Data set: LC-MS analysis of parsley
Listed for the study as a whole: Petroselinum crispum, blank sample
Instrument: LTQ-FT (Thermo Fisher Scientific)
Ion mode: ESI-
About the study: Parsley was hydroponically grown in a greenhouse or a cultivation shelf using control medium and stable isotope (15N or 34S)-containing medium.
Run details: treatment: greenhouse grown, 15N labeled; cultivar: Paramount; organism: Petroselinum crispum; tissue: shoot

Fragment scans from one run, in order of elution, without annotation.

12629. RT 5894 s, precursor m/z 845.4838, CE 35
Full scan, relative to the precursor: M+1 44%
m/z 553.386 I 10
m/z 554.559 I 13
m/z 682.435 I 7
m/z 699.608 I 42
m/z 700.467 I 100

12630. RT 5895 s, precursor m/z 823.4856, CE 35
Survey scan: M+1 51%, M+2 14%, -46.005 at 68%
m/z 439.422 I 36
m/z 463.401 I 39
m/z 621.122 I 50
m/z 659.195 I 67
m/z 692.545 I 47
m/z 700.012 I 76
m/z 719.108 I 56
m/z 721.629 I 45
m/z 779.179 I 76
m/z 780.666 I 43
m/z 787.675 I 66
m/z 795.126 I 47
m/z 804.595 I 100
m/z 805.532 I 87

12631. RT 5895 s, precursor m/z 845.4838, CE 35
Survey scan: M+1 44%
m/z 537.405 I 4
m/z 554.493 I 10
m/z 555.532 I 15
m/z 683.323 I 5
m/z 699.433 I 12
m/z 700.669 I 75
m/z 701.562 I 100
m/z 829.867 I 6

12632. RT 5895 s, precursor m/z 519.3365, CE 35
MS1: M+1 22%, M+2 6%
m/z 265.089 I 8
m/z 475.265 I 33
m/z 476.311 I 14
m/z 501.348 I 100
m/z 502.406 I 38
m/z 503.463 I 44
m/z 504.544 I 14

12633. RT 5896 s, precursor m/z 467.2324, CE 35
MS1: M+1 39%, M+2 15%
m/z 423.331 I 11
m/z 448.774 I 13
m/z 449.377 I 100
m/z 450.262 I 24
m/z 451.333 I 6

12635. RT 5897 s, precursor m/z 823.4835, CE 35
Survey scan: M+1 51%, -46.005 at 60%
m/z 459.979 I 18
m/z 567.544 I 23
m/z 577.632 I 23
m/z 596.036 I 19
m/z 632.476 I 20
m/z 707.576 I 19
m/z 735.662 I 29
m/z 760.780 I 56
m/z 762.865 I 81
m/z 777.037 I 32
m/z 779.038 I 100
m/z 783.070 I 22
m/z 787.757 I 23
m/z 816.937 I 30

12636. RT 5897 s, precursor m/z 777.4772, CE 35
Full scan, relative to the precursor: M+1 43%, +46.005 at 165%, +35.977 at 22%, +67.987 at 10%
m/z 280.277 I 24
m/z 291.269 I 22
m/z 536.051 I 31
m/z 583.186 I 23
m/z 645.935 I 25
m/z 700.465 I 24
m/z 704.208 I 19
m/z 710.421 I 100
m/z 716.666 I 43
m/z 732.364 I 46
m/z 733.382 I 23
m/z 736.378 I 28
m/z 759.606 I 46
m/z 760.514 I 66

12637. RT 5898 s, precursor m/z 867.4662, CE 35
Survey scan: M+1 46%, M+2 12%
m/z 557.549 I 9
m/z 575.471 I 9
m/z 703.504 I 22
m/z 721.488 I 100
m/z 722.559 I 4

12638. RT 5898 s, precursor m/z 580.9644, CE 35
m/z 330.976 I 18
m/z 381.089 I 16
m/z 469.509 I 14
m/z 495.290 I 16
m/z 518.562 I 46
m/z 519.625 I 26
m/z 520.597 I 18
m/z 521.561 I 30
m/z 534.318 I 21
m/z 535.281 I 17
m/z 536.505 I 30
m/z 537.353 I 56
m/z 562.428 I 74
m/z 563.511 I 100

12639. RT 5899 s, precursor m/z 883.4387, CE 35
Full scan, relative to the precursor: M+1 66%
m/z 573.441 I 4
m/z 591.414 I 8
m/z 719.430 I 17
m/z 737.477 I 100
m/z 738.380 I 5

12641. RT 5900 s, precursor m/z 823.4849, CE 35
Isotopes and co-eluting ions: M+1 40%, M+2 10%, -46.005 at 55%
m/z 434.669 I 23
m/z 447.310 I 17
m/z 524.140 I 16
m/z 562.457 I 19
m/z 648.362 I 16
m/z 735.816 I 16
m/z 764.256 I 44
m/z 778.562 I 34
m/z 786.602 I 32
m/z 787.545 I 17
m/z 788.663 I 52
m/z 804.922 I 100
m/z 805.737 I 26
m/z 806.575 I 39

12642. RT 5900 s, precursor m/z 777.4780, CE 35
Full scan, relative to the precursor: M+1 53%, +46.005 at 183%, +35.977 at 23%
m/z 249.215 I 30
m/z 291.156 I 48
m/z 484.912 I 16
m/z 486.086 I 16
m/z 528.218 I 38
m/z 662.641 I 16
m/z 710.517 I 100
m/z 716.136 I 22
m/z 720.894 I 17
m/z 732.350 I 49
m/z 733.478 I 25
m/z 744.540 I 17
m/z 759.904 I 48
m/z 760.731 I 49

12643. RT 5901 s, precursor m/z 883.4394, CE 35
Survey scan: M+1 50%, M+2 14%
m/z 573.463 I 6
m/z 591.308 I 7
m/z 719.362 I 21
m/z 737.444 I 100
m/z 738.407 I 4

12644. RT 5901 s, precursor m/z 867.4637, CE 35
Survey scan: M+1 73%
m/z 557.493 I 5
m/z 575.360 I 8
m/z 703.586 I 18
m/z 721.482 I 100

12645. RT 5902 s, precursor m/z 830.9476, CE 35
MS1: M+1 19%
m/z 280.922 I 43
m/z 282.240 I 59
m/z 431.070 I 47
m/z 468.409 I 54
m/z 559.101 I 52
m/z 583.290 I 43
m/z 592.404 I 49
m/z 631.003 I 74
m/z 747.164 I 61
m/z 770.149 I 100
m/z 810.810 I 76
m/z 812.512 I 85
m/z 813.330 I 96
m/z 813.994 I 59

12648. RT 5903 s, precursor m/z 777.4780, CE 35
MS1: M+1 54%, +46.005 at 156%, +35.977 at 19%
m/z 249.311 I 22
m/z 291.293 I 28
m/z 465.461 I 5
m/z 517.035 I 6
m/z 527.230 I 10
m/z 549.680 I 5
m/z 709.339 I 100
m/z 713.151 I 12
m/z 715.100 I 7
m/z 732.862 I 9
m/z 733.620 I 10
m/z 741.828 I 7
m/z 759.010 I 16
m/z 759.768 I 12

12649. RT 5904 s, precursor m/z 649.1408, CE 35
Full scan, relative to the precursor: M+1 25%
m/z 311.060 I 6
m/z 519.171 I 7
m/z 563.026 I 4
m/z 586.613 I 6
m/z 587.524 I 7
m/z 589.381 I 8
m/z 594.581 I 8
m/z 595.800 I 4
m/z 603.425 I 15
m/z 604.770 I 25
m/z 605.414 I 100
m/z 630.771 I 22
m/z 631.725 I 15

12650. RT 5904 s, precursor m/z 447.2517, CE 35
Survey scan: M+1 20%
m/z 280.273 I 100
m/z 431.365 I 6

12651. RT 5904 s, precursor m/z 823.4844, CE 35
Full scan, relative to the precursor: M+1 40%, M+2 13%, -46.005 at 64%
m/z 594.580 I 18
m/z 608.310 I 25
m/z 636.561 I 21
m/z 658.496 I 19
m/z 665.523 I 16
m/z 764.054 I 36
m/z 778.295 I 32
m/z 779.448 I 21
m/z 786.684 I 27
m/z 788.503 I 78
m/z 805.077 I 100
m/z 806.214 I 39
m/z 807.079 I 34
m/z 807.875 I 34

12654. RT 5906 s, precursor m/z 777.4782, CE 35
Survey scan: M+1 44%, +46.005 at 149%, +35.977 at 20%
m/z 249.232 I 35
m/z 279.226 I 18
m/z 291.315 I 66
m/z 527.421 I 30
m/z 693.121 I 23
m/z 709.201 I 100
m/z 709.810 I 59
m/z 712.983 I 33
m/z 715.798 I 20
m/z 717.560 I 24
m/z 731.654 I 23
m/z 733.515 I 35
m/z 758.627 I 15
m/z 759.618 I 97

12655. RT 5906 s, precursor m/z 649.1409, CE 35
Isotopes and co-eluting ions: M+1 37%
m/z 479.496 I 5
m/z 535.926 I 6
m/z 563.590 I 6
m/z 575.357 I 6
m/z 587.760 I 9
m/z 589.575 I 6
m/z 594.326 I 7
m/z 595.683 I 6
m/z 602.876 I 4
m/z 603.732 I 11
m/z 605.277 I 100
m/z 630.643 I 9
m/z 631.496 I 30

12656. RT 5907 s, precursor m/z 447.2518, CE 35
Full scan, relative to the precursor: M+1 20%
m/z 279.267 I 34
m/z 280.311 I 100

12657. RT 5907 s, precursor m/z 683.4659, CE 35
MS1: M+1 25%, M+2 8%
m/z 253.297 I 12
m/z 255.305 I 36
m/z 277.312 I 100
m/z 397.265 I 6
m/z 423.273 I 12
m/z 447.349 I 6
m/z 513.272 I 6
m/z 623.837 I 6
m/z 639.384 I 13
m/z 645.560 I 5
m/z 647.385 I 24
m/z 662.839 I 7
m/z 664.626 I 18
m/z 665.359 I 16

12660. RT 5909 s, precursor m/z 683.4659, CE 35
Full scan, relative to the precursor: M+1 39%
m/z 253.285 I 16
m/z 255.304 I 40
m/z 277.275 I 100
m/z 279.221 I 11
m/z 423.297 I 15
m/z 431.065 I 7
m/z 515.132 I 9
m/z 595.247 I 12
m/z 623.498 I 13
m/z 625.286 I 7
m/z 631.491 I 9
m/z 637.066 I 15
m/z 647.249 I 15
m/z 665.392 I 35

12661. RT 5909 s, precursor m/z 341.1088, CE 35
m/z 113.051 I 9
m/z 118.956 I 7
m/z 142.984 I 16
m/z 160.867 I 15
m/z 178.990 I 47
m/z 182.957 I 19
m/z 184.165 I 10
m/z 199.110 I 11
m/z 211.128 I 6
m/z 279.318 I 49
m/z 297.331 I 51
m/z 323.280 I 100
m/z 324.003 I 10
m/z 325.149 I 21

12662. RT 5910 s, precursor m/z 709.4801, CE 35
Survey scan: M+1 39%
m/z 279.214 I 100
m/z 281.342 I 22
m/z 447.443 I 10
m/z 448.381 I 12
m/z 505.508 I 5
m/z 627.371 I 5
m/z 651.074 I 8
m/z 691.060 I 14
m/z 692.235 I 8
m/z 693.138 I 12
m/z 693.775 I 7
m/z 695.091 I 4

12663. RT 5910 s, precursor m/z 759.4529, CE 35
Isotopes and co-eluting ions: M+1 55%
m/z 429.486 I 25
m/z 461.157 I 12
m/z 523.274 I 22
m/z 553.349 I 12
m/z 635.667 I 12
m/z 675.080 I 17
m/z 681.138 I 68
m/z 699.329 I 13
m/z 712.123 I 15
m/z 712.851 I 33
m/z 713.632 I 100
m/z 715.201 I 14
m/z 718.775 I 15
m/z 740.156 I 18

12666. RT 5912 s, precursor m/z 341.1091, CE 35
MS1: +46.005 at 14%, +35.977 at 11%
m/z 160.937 I 13
m/z 179.092 I 41
m/z 182.956 I 13
m/z 184.024 I 11
m/z 267.224 I 19
m/z 269.186 I 12
m/z 283.340 I 21
m/z 294.788 I 9
m/z 297.274 I 42
m/z 305.283 I 11
m/z 323.165 I 100
m/z 324.259 I 10
m/z 325.268 I 27
m/z 326.279 I 9

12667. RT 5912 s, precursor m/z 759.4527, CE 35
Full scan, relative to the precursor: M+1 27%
m/z 239.121 I 6
m/z 509.091 I 6
m/z 547.377 I 8
m/z 573.685 I 8
m/z 643.734 I 7
m/z 669.935 I 9
m/z 681.200 I 25
m/z 701.749 I 8
m/z 712.796 I 14
m/z 713.626 I 100
m/z 714.593 I 6
m/z 715.788 I 21
m/z 723.466 I 9
m/z 741.558 I 17

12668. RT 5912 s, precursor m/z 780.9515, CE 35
m/z 282.217 I 5
m/z 391.404 I 7
m/z 481.001 I 6
m/z 495.301 I 9
m/z 540.148 I 7
m/z 644.727 I 8
m/z 680.852 I 5
m/z 691.315 I 8
m/z 721.801 I 16
m/z 736.510 I 9
m/z 737.517 I 9
m/z 744.720 I 17
m/z 762.672 I 100
m/z 763.812 I 14

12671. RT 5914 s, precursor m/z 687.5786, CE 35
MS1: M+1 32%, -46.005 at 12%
m/z 251.126 I 7
m/z 255.251 I 6
m/z 613.465 I 5
m/z 619.233 I 5
m/z 625.629 I 9
m/z 641.770 I 100
m/z 643.004 I 36
m/z 643.809 I 5
m/z 657.124 I 4
m/z 668.931 I 14
m/z 669.677 I 6
m/z 671.340 I 5

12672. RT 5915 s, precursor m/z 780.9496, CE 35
m/z 331.089 I 12
m/z 427.956 I 7
m/z 459.680 I 8
m/z 476.544 I 8
m/z 491.517 I 6
m/z 540.429 I 7
m/z 580.578 I 11
m/z 609.361 I 6
m/z 690.508 I 16
m/z 721.635 I 7
m/z 737.543 I 15
m/z 744.666 I 13
m/z 762.525 I 100
m/z 763.432 I 16

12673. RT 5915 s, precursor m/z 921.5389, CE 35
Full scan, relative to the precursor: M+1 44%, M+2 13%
m/z 431.202 I 9
m/z 433.336 I 8
m/z 505.371 I 7
m/z 507.365 I 10
m/z 757.548 I 11
m/z 775.445 I 100

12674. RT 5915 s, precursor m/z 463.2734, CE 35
m/z 208.994 I 11
m/z 419.437 I 9
m/z 445.388 I 75
m/z 446.328 I 21
m/z 447.309 I 100
m/z 448.385 I 35

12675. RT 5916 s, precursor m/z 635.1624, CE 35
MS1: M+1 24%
m/z 284.076 I 29
m/z 299.153 I 100
m/z 340.893 I 6
m/z 503.027 I 8
m/z 527.886 I 5
m/z 547.524 I 7
m/z 572.472 I 10
m/z 573.671 I 52
m/z 575.107 I 28
m/z 590.725 I 14
m/z 591.506 I 21
m/z 593.390 I 35
m/z 599.451 I 12
m/z 617.503 I 92

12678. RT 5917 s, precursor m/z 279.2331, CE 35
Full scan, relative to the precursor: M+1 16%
m/z 207.173 I 7
m/z 233.274 I 6
m/z 234.269 I 4
m/z 235.058 I 15
m/z 251.126 I 8
m/z 259.273 I 16
m/z 261.329 I 100
m/z 262.981 I 4

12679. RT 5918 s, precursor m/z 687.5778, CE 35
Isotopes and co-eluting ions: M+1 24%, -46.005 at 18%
m/z 433.077 I 5
m/z 458.239 I 5
m/z 525.575 I 5
m/z 587.586 I 7
m/z 609.192 I 5
m/z 625.289 I 8
m/z 641.752 I 100
m/z 643.324 I 15
m/z 651.426 I 4
m/z 669.537 I 17

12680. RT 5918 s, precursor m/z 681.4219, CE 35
m/z 251.262 I 52
m/z 281.121 I 22
m/z 331.080 I 52
m/z 381.002 I 22
m/z 382.284 I 29
m/z 423.999 I 23
m/z 429.282 I 30
m/z 431.210 I 21
m/z 447.259 I 36
m/z 592.914 I 28
m/z 620.939 I 48
m/z 637.446 I 33
m/z 662.722 I 100
m/z 663.632 I 41

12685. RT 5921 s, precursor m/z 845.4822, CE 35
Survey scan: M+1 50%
m/z 553.571 I 16
m/z 681.488 I 6
m/z 699.505 I 100
m/z 781.026 I 27

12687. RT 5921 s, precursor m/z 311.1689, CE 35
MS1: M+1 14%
m/z 170.015 I 5
m/z 183.065 I 100
m/z 184.072 I 20
m/z 223.260 I 5
m/z 224.986 I 9
m/z 239.222 I 7
m/z 247.237 I 6
m/z 249.201 I 18
m/z 251.213 I 5
m/z 265.260 I 11
m/z 267.084 I 41
m/z 269.113 I 9
m/z 283.090 I 6
m/z 293.103 I 72

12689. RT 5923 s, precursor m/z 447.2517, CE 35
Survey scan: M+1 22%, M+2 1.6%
m/z 279.259 I 100

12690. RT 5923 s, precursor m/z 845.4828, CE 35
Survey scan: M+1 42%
m/z 535.513 I 5
m/z 553.556 I 15
m/z 681.509 I 7
m/z 699.456 I 100
m/z 780.974 I 23

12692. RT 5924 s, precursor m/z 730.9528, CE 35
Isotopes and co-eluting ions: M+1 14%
m/z 281.152 I 100
m/z 319.057 I 36
m/z 330.931 I 29
m/z 346.170 I 28
m/z 380.935 I 76
m/z 431.115 I 28
m/z 460.976 I 27
m/z 481.115 I 22
m/z 519.701 I 23
m/z 580.931 I 36
m/z 626.486 I 23
m/z 670.221 I 24
m/z 713.226 I 93
m/z 714.091 I 66

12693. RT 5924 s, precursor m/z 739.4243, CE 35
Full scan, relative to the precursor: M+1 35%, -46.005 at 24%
m/z 433.318 I 18
m/z 493.513 I 8
m/z 607.244 I 8
m/z 623.332 I 11
m/z 631.083 I 9
m/z 679.270 I 34
m/z 681.406 I 8
m/z 693.181 I 100
m/z 693.835 I 8
m/z 694.892 I 8
m/z 703.473 I 11
m/z 711.197 I 8
m/z 720.613 I 13
m/z 721.513 I 35

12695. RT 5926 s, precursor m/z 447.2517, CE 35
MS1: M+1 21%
m/z 279.270 I 100

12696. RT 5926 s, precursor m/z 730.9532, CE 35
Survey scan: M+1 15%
m/z 279.297 I 32
m/z 331.069 I 75
m/z 380.950 I 49
m/z 530.917 I 91
m/z 601.580 I 33
m/z 630.096 I 77
m/z 641.694 I 42
m/z 678.683 I 28
m/z 685.407 I 62
m/z 686.993 I 39
m/z 691.309 I 63
m/z 694.464 I 41
m/z 712.308 I 100
m/z 713.546 I 98

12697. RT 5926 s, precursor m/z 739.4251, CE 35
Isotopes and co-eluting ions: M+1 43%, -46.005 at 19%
m/z 277.143 I 7
m/z 505.373 I 6
m/z 607.432 I 13
m/z 622.303 I 8
m/z 630.880 I 12
m/z 679.088 I 21
m/z 679.754 I 16
m/z 681.513 I 7
m/z 692.051 I 6
m/z 693.172 I 100
m/z 695.059 I 7
m/z 703.325 I 10
m/z 720.534 I 14
m/z 721.510 I 24

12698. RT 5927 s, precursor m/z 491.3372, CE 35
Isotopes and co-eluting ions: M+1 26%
m/z 313.356 I 31
m/z 447.368 I 8
m/z 473.457 I 100

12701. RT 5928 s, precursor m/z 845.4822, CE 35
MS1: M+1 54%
m/z 536.254 I 8
m/z 553.522 I 6
m/z 554.454 I 13
m/z 682.620 I 7
m/z 699.516 I 34
m/z 700.477 I 100
m/z 781.990 I 13

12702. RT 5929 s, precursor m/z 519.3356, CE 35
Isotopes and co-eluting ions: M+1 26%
m/z 265.134 I 11
m/z 475.289 I 35
m/z 476.430 I 9
m/z 501.353 I 100
m/z 502.373 I 36
m/z 503.379 I 33
m/z 504.520 I 18

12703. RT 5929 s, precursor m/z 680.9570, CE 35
m/z 211.169 I 29
m/z 381.087 I 52
m/z 448.097 I 22
m/z 551.465 I 20
m/z 577.308 I 21
m/z 579.546 I 24
m/z 606.702 I 44
m/z 618.636 I 23
m/z 620.492 I 42
m/z 621.473 I 26
m/z 636.350 I 67
m/z 645.525 I 22
m/z 662.721 I 100
m/z 663.596 I 87

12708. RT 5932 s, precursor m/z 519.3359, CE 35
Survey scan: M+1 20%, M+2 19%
m/z 265.126 I 9
m/z 475.336 I 32
m/z 476.358 I 10
m/z 501.364 I 100
m/z 502.361 I 27
m/z 503.384 I 36
m/z 504.400 I 15

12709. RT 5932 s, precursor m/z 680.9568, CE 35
m/z 211.198 I 29
m/z 251.258 I 48
m/z 280.911 I 30
m/z 381.223 I 23
m/z 417.686 I 20
m/z 605.172 I 26
m/z 606.759 I 34
m/z 619.125 I 41
m/z 622.883 I 21
m/z 634.311 I 39
m/z 636.122 I 100
m/z 637.011 I 94
m/z 662.562 I 91
m/z 663.440 I 44

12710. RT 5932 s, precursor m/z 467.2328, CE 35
m/z 405.427 I 5
m/z 423.413 I 7
m/z 449.261 I 100
m/z 450.361 I 24

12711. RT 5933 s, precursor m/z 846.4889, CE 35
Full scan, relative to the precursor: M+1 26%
m/z 553.533 I 6
m/z 554.561 I 10
m/z 682.657 I 5
m/z 699.508 I 16
m/z 700.575 I 100
m/z 781.866 I 13
m/z 828.414 I 7

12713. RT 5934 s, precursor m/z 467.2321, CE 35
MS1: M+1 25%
m/z 405.448 I 5
m/z 423.178 I 10
m/z 449.280 I 100
m/z 450.279 I 24

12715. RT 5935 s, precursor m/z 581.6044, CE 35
m/z 331.062 I 11
m/z 425.466 I 12
m/z 475.105 I 8
m/z 493.430 I 9
m/z 519.609 I 10
m/z 521.459 I 22
m/z 523.185 I 16
m/z 535.384 I 20
m/z 537.356 I 32
m/z 547.587 I 9
m/z 553.325 I 8
m/z 563.489 I 100
m/z 564.499 I 7
m/z 565.770 I 7

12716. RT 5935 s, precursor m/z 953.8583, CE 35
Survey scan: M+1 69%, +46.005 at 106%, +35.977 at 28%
m/z 699.574 I 82
m/z 935.423 I 6
m/z 937.738 I 100

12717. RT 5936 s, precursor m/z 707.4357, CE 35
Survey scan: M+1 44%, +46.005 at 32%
m/z 277.317 I 49
m/z 429.518 I 8
m/z 447.273 I 26
m/z 512.976 I 8
m/z 603.855 I 10
m/z 645.939 I 10
m/z 647.878 I 8
m/z 649.043 I 7
m/z 649.913 I 14
m/z 661.819 I 10
m/z 663.053 I 18
m/z 663.733 I 9
m/z 671.391 I 8
m/z 689.358 I 100

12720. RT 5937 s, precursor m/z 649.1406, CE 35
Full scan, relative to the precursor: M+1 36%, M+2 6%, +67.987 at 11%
m/z 473.513 I 5
m/z 535.463 I 4
m/z 546.675 I 5
m/z 587.687 I 17
m/z 591.609 I 4
m/z 592.860 I 4
m/z 602.302 I 5
m/z 603.729 I 9
m/z 605.182 I 100
m/z 607.933 I 5
m/z 613.286 I 14
m/z 630.373 I 11
m/z 631.433 I 37
m/z 632.392 I 6
